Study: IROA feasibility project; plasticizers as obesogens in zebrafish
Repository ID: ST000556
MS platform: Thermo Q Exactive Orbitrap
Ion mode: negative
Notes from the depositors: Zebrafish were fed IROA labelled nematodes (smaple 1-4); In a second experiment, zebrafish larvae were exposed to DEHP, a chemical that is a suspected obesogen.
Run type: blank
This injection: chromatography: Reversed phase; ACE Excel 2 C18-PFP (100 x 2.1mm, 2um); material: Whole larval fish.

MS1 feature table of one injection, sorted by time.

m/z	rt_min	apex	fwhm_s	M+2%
92.007	16.36	5.2e4	2	-
90.998	16.37	1.7e4	6	-
297.244	16.38	2.2e4	3	-
107.036	16.39	7.2e4	5	-
110.036	16.39	3.1e4	14	-
163.063	16.39	2.6e4	3	-
122.036	16.39	2.2e4	9	-
121.052	16.40	2.1e4	9	-
805.575	16.43	1.8e5	16	-
922.582	16.45	1.8e4	10	-
92.007	16.47	5.3e4	11	-
112.989	16.48	5.0e4	2	-
445.177	16.49	2.2e4	94	-
90.999	16.50	1.7e4	13	-
241.218	16.53	1.8e4	3	-
922.574	16.53	1.8e4	7	-
455.206	16.54	2.8e4	84	-
82.954	16.54	2.0e4	33	-
426.923	16.57	2.2e4	73	-
922.582	16.57	1.7e4	19	-
499.211	16.58	5.8e4	148	-
893.409	16.59	1.9e4	117	-
494.912	16.59	1.9e4	72	-
92.007	16.60	5.2e4	4	-
112.989	16.60	5.1e4	3	-
872.568	16.66	4.8e4	136	-
805.576	16.67	1.8e5	21	-
112.989	16.68	6.5e4	2	-
655.160	16.69	1.1e5	3	42
91.022	16.69	8.2e4	3	-
645.130	16.69	5.4e4	3	83
297.047	16.69	4.4e4	3	16
211.046	16.70	2.3e4	5	-
778.558	16.73	2.4e4	93	-
112.979	16.74	2.8e4	3	-
805.585	16.75	1.8e5	6	-
407.204	16.75	1.9e4	4	-
802.558	16.75	1.7e4	163	-
157.012	16.76	2.0e4	132	-
92.025	16.77	1.5e5	9	-
